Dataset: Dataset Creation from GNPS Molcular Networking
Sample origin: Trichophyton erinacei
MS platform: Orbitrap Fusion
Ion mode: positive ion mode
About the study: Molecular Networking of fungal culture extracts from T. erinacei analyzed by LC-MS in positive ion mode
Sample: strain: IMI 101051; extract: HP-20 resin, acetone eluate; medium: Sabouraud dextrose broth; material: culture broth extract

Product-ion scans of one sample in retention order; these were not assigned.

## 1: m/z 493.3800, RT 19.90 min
[(475.3640, 999) (457.3201, 222) (439.3600, 109)]

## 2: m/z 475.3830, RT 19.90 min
[(457.3380, 999) (439.3470, 587) (421.3730, 184) (458.3260, 159) (440.3890, 147) (389.2891, 127) (371.2551, 69) (353.2981, 55) (287.2220, 54) (269.2480, 51) (211.1391, 34) (390.2870, 34) (183.1981, 33) (403.3100, 32)]

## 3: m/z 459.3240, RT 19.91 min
[(441.3170, 999) (423.3470, 388) (440.4040, 322) (442.1850, 63) (422.2501, 54) (372.2480, 41) (355.2480, 39) (354.2290, 33) (373.2861, 33)]

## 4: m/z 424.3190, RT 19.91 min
[(406.3221, 999) (407.2291, 714) (396.2031, 266) (378.2901, 237) (338.3260, 212) (327.1601, 175) (284.1111, 168) (368.2990, 163) (382.3741, 146) (256.1620, 129) (326.2071, 128) (282.2040, 122) (281.1571, 120) (243.1531, 117) (352.1771, 116) (202.1450, 116) (296.1261, 110) (324.2330, 106) (201.2261, 103) (339.3611, 99) (230.1071, 99) (279.2241, 97) (283.0800, 96) (379.2900, 96) (227.2200, 94) (203.2421, 94) (218.0800, 90) (189.2210, 90)]

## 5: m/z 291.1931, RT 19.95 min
[(273.2531, 999) (255.1891, 315) (263.0571, 295) (187.1101, 258) (235.1580, 138) (205.1510, 131) (272.1481, 110) (203.1761, 107) (274.1071, 85) (264.1050, 81) (231.1100, 76) (245.1771, 75) (175.1791, 74) (217.1930, 68) (221.1160, 59) (133.0781, 52) (247.2161, 52) (201.2501, 49) (179.1171, 49) (249.2381, 49) (189.1801, 48) (147.0901, 47) (159.0111, 47) (229.1270, 47) (109.1260, 45) (177.2191, 42) (123.1021, 42) (149.1690, 40)]

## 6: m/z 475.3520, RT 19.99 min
[(457.3750, 999) (439.3130, 522) (421.3191, 174) (458.3391, 158) (371.2931, 101) (440.2900, 83) (389.2451, 51) (353.2560, 50) (305.2281, 33) (287.1570, 31)]

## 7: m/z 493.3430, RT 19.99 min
[(475.3000, 999) (457.3560, 334) (439.3460, 123) (474.5121, 85) (421.3811, 49) (476.2161, 34)]

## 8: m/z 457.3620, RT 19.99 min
[(439.3740, 999) (421.2681, 254) (440.3461, 223) (371.2981, 220) (372.2460, 66) (353.2061, 64) (422.2601, 60) (187.1750, 32) (403.2961, 32) (359.3000, 30)]

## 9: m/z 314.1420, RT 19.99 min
[(167.0481, 999) (195.0971, 991) (296.1351, 926) (223.1670, 410) (297.1110, 376) (185.0931, 177) (196.0421, 140) (213.0891, 132) (168.0401, 129) (298.0961, 54) (224.1241, 54) (287.1050, 50) (258.0951, 44) (271.1341, 39)]

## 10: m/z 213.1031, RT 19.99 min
[(195.0411, 999) (196.1211, 155)]

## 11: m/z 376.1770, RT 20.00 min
[(291.1051, 999) (292.0731, 209) (308.1221, 111) (309.0810, 104) (263.0400, 68) (358.1750, 57) (309.9341, 37)]

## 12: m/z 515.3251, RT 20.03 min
[(497.3241, 999) (498.2880, 299) (349.3631, 297) (345.2090, 189) (344.2400, 132) (487.2341, 103) (488.3461, 100) (331.1530, 87) (496.3070, 65) (499.0041, 63) (262.2780, 61) (350.3461, 60) (305.2301, 51) (467.3501, 46) (275.0120, 43) (470.2400, 43) (327.8990, 37) (469.1960, 36) (499.7291, 33) (222.9290, 30)]

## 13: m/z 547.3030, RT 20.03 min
[(529.3330, 999) (530.2391, 464) (435.3071, 151) (528.3130, 148) (322.2271, 117) (503.2731, 106) (515.3000, 91) (363.1581, 83) (434.1280, 67) (377.1920, 67) (516.2630, 61) (501.2920, 59) (447.2580, 59) (349.2270, 53) (279.1451, 53) (433.3990, 50) (347.1630, 48) (277.1071, 48) (364.1201, 45) (278.1461, 44) (375.1600, 43) (502.2641, 42) (511.3340, 39) (489.2420, 39) (359.2770, 38) (405.2281, 37) (518.1891, 37) (361.1681, 36)]

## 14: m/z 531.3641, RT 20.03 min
[(513.3860, 999) (514.3311, 445) (289.1560, 395) (347.1580, 268) (361.2061, 110) (290.2320, 70) (419.1311, 67) (360.1261, 63) (333.1700, 53) (487.3240, 53) (529.3530, 51) (444.1611, 51) (512.2770, 42) (428.1990, 41) (290.8980, 38) (452.0650, 38) (443.1900, 38) (345.2851, 38) (504.1501, 35) (515.5690, 33) (233.1720, 32) (500.3420, 31) (401.0180, 31)]

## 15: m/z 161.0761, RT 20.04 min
[(133.0731, 999) (115.0571, 182) (105.1001, 169) (117.0941, 129)]

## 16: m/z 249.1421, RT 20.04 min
[(221.1561, 999) (222.1300, 227) (220.1061, 178) (231.1200, 163) (143.0691, 142) (171.0651, 115) (230.1721, 102) (232.0460, 93) (104.9961, 83) (115.1031, 72) (203.1541, 69) (193.1241, 60) (205.0500, 37) (207.0570, 35) (133.0240, 33) (206.1721, 31)]

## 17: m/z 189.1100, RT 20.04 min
[(161.0741, 999) (133.0971, 280) (143.0731, 280) (117.0551, 120) (162.0460, 49) (145.0550, 43)]

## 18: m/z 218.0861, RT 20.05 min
[(172.0510, 999) (190.0891, 706) (189.1251, 251) (173.0171, 216) (161.9640, 171) (200.0691, 162) (175.1681, 160) (161.0941, 155) (144.0501, 151) (201.0621, 123) (147.1180, 116) (191.1301, 113) (199.0971, 104) (135.9970, 93) (163.9870, 91) (121.0861, 80) (176.0050, 79) (201.9860, 77) (133.0851, 75) (177.0411, 74) (138.0561, 63) (202.9231, 56) (147.9541, 56) (135.0441, 53) (173.9941, 45) (166.0510, 41) (118.9770, 39) (187.9951, 38)]

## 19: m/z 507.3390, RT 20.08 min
[(489.3631, 999) (471.3000, 364) (453.2450, 110) (211.2320, 92) (281.1911, 54) (435.2680, 41) (319.2740, 37) (470.6861, 31)]

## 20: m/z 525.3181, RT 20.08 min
[(507.3181, 999) (489.3661, 859) (471.3071, 225) (453.3411, 70) (281.2600, 61) (508.1631, 55) (211.1811, 54) (490.2180, 40)]

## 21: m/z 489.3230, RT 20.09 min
[(471.2821, 999) (453.2891, 285) (211.2231, 157) (319.2411, 126) (435.3321, 96) (472.2910, 81) (193.2080, 79) (281.2531, 68) (403.2520, 57) (221.0660, 36) (307.1770, 32) (301.1901, 31)]

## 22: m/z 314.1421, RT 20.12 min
[(167.0771, 999) (195.1040, 943) (296.1081, 912) (223.0571, 408) (297.0860, 349) (213.0931, 174) (185.0551, 156) (195.9931, 141) (168.0561, 104) (224.0561, 71) (298.0331, 52) (271.0461, 47) (287.1590, 47)]

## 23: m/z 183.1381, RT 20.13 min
[(155.1151, 999) (138.1191, 850) (127.0871, 129) (156.0730, 78) (70.0091, 57)]

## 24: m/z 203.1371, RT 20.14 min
[(161.0761, 999) (175.0751, 478) (162.1300, 106) (176.0771, 98) (158.1071, 50)]

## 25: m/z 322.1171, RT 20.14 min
[(237.0431, 999) (255.0501, 146) (254.0670, 135) (238.0231, 131)]

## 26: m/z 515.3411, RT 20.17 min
[(497.3461, 999) (498.3321, 408) (361.1760, 375) (496.2041, 185) (362.2591, 166) (344.1821, 166) (347.2810, 116) (331.1740, 102) (345.2431, 100) (327.0800, 78) (275.2850, 71) (499.4670, 61) (278.1161, 58) (481.3671, 55) (409.2940, 52) (349.4180, 45) (495.0691, 37) (454.0420, 36) (442.1130, 36) (330.2270, 32) (488.2880, 31)]

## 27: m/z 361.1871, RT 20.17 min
[(278.0570, 999) (279.1771, 844) (209.0790, 809) (219.1900, 244) (135.0371, 234) (210.0341, 173) (167.1691, 170) (277.2231, 140) (260.2070, 127) (123.9061, 92) (108.9870, 76) (208.0140, 70) (313.3410, 57) (137.0351, 53) (192.1160, 39)]

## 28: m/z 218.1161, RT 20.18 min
[(172.0531, 999) (190.1431, 693) (200.0441, 254) (173.0241, 238) (189.1091, 185) (144.0621, 184) (147.1290, 182) (191.1401, 175) (161.0900, 151) (162.0291, 151) (177.0761, 136) (175.1951, 130) (199.1031, 114) (136.0741, 104) (204.1821, 76) (135.0500, 71) (121.1641, 70) (137.9770, 69) (134.0531, 66) (163.0821, 66) (201.1231, 62) (202.0741, 61) (165.9990, 60) (133.0840, 59) (159.0800, 58) (171.0910, 57) (145.1421, 57) (148.0771, 51)]

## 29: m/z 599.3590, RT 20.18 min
[(233.1841, 999) (291.2090, 704) (581.2661, 525) (541.3230, 445) (367.2810, 401) (407.2650, 375) (425.2691, 370) (580.2850, 357) (175.1571, 293) (349.2101, 279) (582.3671, 188) (309.1470, 174) (483.2670, 165) (415.2010, 124) (557.6210, 91) (553.1581, 84) (568.0511, 83) (563.0840, 81) (555.2061, 67) (484.1950, 67) (371.1930, 67) (486.1490, 67) (465.2671, 67) (542.0280, 63) (453.2451, 58) (536.2430, 57) (214.9990, 48) (435.2191, 48)]

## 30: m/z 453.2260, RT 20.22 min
[(385.1450, 999) (397.1500, 821) (196.1440, 625) (339.2251, 471) (254.0601, 400) (322.1591, 277) (210.1621, 243) (398.1460, 203) (386.1420, 185) (310.2061, 176) (144.0571, 166) (212.2051, 165) (340.2220, 140) (198.1551, 132) (436.1801, 123) (324.1731, 99) (308.0930, 82) (197.0820, 78) (425.2031, 71) (256.0891, 70) (323.0751, 65) (336.1620, 59) (211.0691, 55) (255.0311, 55) (384.4071, 51) (181.0750, 48) (268.1871, 45) (236.1211, 44)]

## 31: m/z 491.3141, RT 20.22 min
[(473.3611, 999) (455.2870, 292) (437.2621, 136) (472.3540, 136) (265.2081, 70) (474.2671, 46) (444.1040, 41) (378.1211, 35) (454.2881, 31)]

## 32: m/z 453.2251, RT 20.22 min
[(385.1490, 999) (397.1521, 910) (196.1381, 632) (339.1851, 513) (254.0861, 373) (322.1691, 343) (398.1211, 261) (210.1481, 256) (386.1190, 216) (212.1341, 195) (310.1070, 174) (340.1540, 164) (198.1301, 162) (144.0721, 156) (324.1220, 135) (436.1691, 129) (256.0771, 104) (236.1021, 95) (197.1441, 84) (308.1721, 76) (211.0800, 72) (255.0101, 70) (181.0851, 68) (268.1200, 65) (336.1641, 63) (425.1781, 57) (323.1350, 56) (242.0711, 45)]

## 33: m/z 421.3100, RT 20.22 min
[(403.2951, 999) (335.2970, 520) (404.2870, 282) (281.1610, 229) (365.2210, 220) (379.2430, 191) (339.2241, 177) (279.1831, 152) (297.1681, 150) (295.2411, 145) (293.2010, 131) (311.1371, 127) (225.2871, 126) (299.2331, 123) (201.2051, 121) (337.2271, 117) (323.2381, 115) (199.1421, 114) (336.2901, 109) (393.1691, 108) (313.2331, 106) (267.1320, 104) (283.2511, 103) (377.3281, 99) (333.3040, 95) (253.2421, 94) (187.0970, 92) (211.1251, 91)]

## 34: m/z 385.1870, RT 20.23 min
[(271.1021, 999) (254.1251, 755) (272.0811, 246) (268.1011, 197) (144.0711, 178) (255.1571, 118) (242.0881, 97) (269.1151, 75) (226.1421, 68) (340.1260, 58) (273.0201, 49) (368.1470, 46) (367.1240, 45) (256.0311, 39) (311.0791, 39) (283.0521, 31)]

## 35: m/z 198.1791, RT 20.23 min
[(183.1031, 999) (130.0381, 725) (169.0521, 577) (157.0711, 339) (156.0930, 325) (170.0760, 260) (168.0611, 223) (184.0881, 202) (181.0320, 168) (142.0261, 120) (171.0201, 111) (131.0841, 93) (144.0391, 82) (181.9871, 74) (143.0060, 65) (154.0061, 54) (155.0921, 41) (129.0471, 32)]

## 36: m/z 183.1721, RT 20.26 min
[(155.1451, 999) (138.1231, 784) (127.0771, 106) (156.0941, 104) (139.0680, 84) (70.0520, 49)]

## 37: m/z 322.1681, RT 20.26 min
[(237.0981, 999) (254.0591, 759) (255.0460, 256) (238.0381, 154) (251.1431, 144) (304.1291, 79) (252.1061, 37) (255.9491, 36)]

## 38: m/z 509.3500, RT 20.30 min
[(491.3351, 999) (473.3101, 417) (265.1771, 339) (247.2031, 140) (455.3121, 101) (490.2440, 88) (229.1700, 55) (492.3470, 36) (437.1891, 31)]

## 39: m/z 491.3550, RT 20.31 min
[(473.3221, 999) (265.1790, 407) (455.3600, 359) (247.1730, 224) (229.1381, 123) (161.1510, 89) (437.3011, 84) (293.2621, 44) (405.3111, 41) (474.1451, 41) (419.3560, 33)]

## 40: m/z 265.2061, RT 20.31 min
[(247.1721, 999) (229.2121, 474) (161.1251, 300) (143.0901, 134) (159.0870, 78) (163.1301, 66) (187.1401, 50) (247.8320, 46) (183.1271, 41) (179.1270, 37) (173.0991, 32) (127.0910, 31) (149.0931, 30)]

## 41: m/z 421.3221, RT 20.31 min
[(403.2551, 999) (335.2180, 881) (281.2240, 682) (365.2720, 470) (404.3600, 433) (239.1831, 420) (253.2411, 364) (379.2711, 295) (323.3000, 267) (279.0481, 235) (297.3291, 221) (295.2041, 221) (339.1851, 218) (393.1851, 210) (336.1901, 204) (255.1591, 200) (267.2471, 185) (337.2251, 175) (213.0691, 168) (291.1000, 168) (265.2310, 164) (293.1930, 151) (211.1920, 149) (294.0920, 149) (201.1181, 143) (299.2341, 142) (280.2551, 141) (225.2131, 136)]

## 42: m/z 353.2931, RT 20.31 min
[(267.2570, 999) (213.1601, 875) (335.3141, 849) (265.0921, 372) (147.0111, 280) (211.2271, 256) (229.1210, 250) (199.1761, 237) (227.1731, 214) (283.1100, 170) (188.9960, 167) (268.2431, 154) (311.0591, 147) (187.1691, 144) (336.1770, 139) (297.1400, 139) (266.2291, 137) (177.1170, 114) (159.0460, 113) (145.1480, 112) (279.1250, 112) (163.1420, 110) (228.2550, 109) (308.2971, 106) (293.2230, 103) (280.2090, 95) (250.9661, 93) (173.1780, 88)]

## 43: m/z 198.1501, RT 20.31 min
[(182.9081, 999) (130.0790, 666) (157.0951, 609) (169.0891, 320) (156.0350, 269) (143.0490, 200) (170.0481, 127) (140.9430, 109) (143.9771, 103) (168.1491, 97) (144.9281, 72) (195.9880, 61) (189.9500, 59) (142.0670, 56)]

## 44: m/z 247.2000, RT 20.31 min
[(229.2141, 999) (161.1531, 320) (159.1121, 114) (187.1681, 96) (173.0961, 91) (230.1501, 84) (175.1131, 60) (219.1711, 59) (149.1311, 57) (189.1441, 56) (133.1040, 41) (145.0891, 40) (163.1071, 40) (119.1231, 39) (105.0431, 36) (135.1580, 33) (151.0231, 30)]

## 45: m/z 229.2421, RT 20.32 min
[(173.1151, 999) (159.1061, 957) (187.1661, 817) (145.1431, 417) (147.0611, 380) (201.1631, 294) (135.0831, 226) (121.1141, 210) (173.9681, 183) (131.0801, 158) (149.1061, 115) (161.1240, 113) (109.1100, 105) (186.1921, 97) (95.0480, 88) (107.0661, 78) (105.1210, 76) (160.0050, 66) (123.1461, 53) (188.1321, 52) (117.0801, 43) (202.1631, 38) (148.0400, 37) (211.0651, 31)]

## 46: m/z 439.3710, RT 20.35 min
[(421.3231, 999) (353.3331, 318) (422.2821, 252) (403.2550, 128) (187.1210, 92) (283.2000, 90) (213.0321, 86) (299.1610, 82) (269.0851, 82) (341.2081, 80) (335.2691, 79) (231.1441, 74) (201.1210, 74) (217.1621, 68) (163.1590, 64) (203.1731, 63) (159.0151, 63) (420.4611, 58) (161.1571, 57) (215.2481, 56) (383.3270, 56) (145.0470, 51) (211.1411, 50) (379.2880, 47) (155.0330, 46) (327.1381, 45) (271.1781, 45) (394.2811, 43)]

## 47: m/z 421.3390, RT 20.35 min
[(403.2531, 999) (404.4471, 573) (335.4111, 572) (215.1620, 346) (213.1511, 340) (281.1931, 337) (267.1350, 328) (336.3740, 315) (311.1811, 305) (227.1260, 294) (379.2601, 288) (378.1951, 269) (201.1320, 245) (279.3461, 238) (185.0231, 204) (239.1741, 176) (347.1090, 168) (323.2910, 167) (183.0800, 161) (325.2250, 160) (225.1921, 159) (277.1221, 157) (361.3441, 149) (293.1770, 148) (319.2631, 138) (365.3061, 136) (307.1530, 133) (322.0840, 128)]

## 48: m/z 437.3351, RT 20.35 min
[(419.4011, 999) (420.2490, 525) (351.3921, 313) (379.2661, 217) (202.0750, 153) (395.1800, 147) (409.1941, 132) (367.2870, 124) (263.2920, 116) (278.0791, 113) (340.0271, 103) (408.4010, 100) (401.2920, 100) (402.2060, 97) (199.1200, 94) (321.3241, 93) (353.0630, 91) (333.2070, 91) (178.9260, 88) (161.1290, 87) (427.7960, 87) (374.0860, 86) (229.2121, 85) (163.0750, 83) (243.0200, 73) (342.7400, 72) (297.0930, 70) (153.0940, 69)]

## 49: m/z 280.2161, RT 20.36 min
[(195.0480, 999) (167.0911, 539) (224.0811, 467) (262.1270, 288) (213.1071, 181) (196.0271, 139) (221.1291, 135) (212.1401, 133) (185.0941, 101) (225.0990, 75) (263.1371, 70) (168.0891, 62) (169.0901, 58) (238.0981, 41)]

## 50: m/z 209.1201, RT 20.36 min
[(131.1021, 999) (181.1301, 128) (191.0711, 126) (105.0301, 97) (103.0791, 79) (132.0951, 56)]

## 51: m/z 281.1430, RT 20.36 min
[(196.0671, 999) (195.0431, 481) (225.0671, 477) (168.0410, 462) (263.1501, 422) (167.0551, 319) (213.0671, 200) (214.0631, 193) (224.0611, 160) (222.1201, 147) (197.0341, 85) (225.9620, 79) (186.0131, 75) (168.9831, 68) (212.0931, 65) (221.0771, 62) (185.0491, 51) (170.1421, 50) (264.1260, 49) (239.1141, 43)]
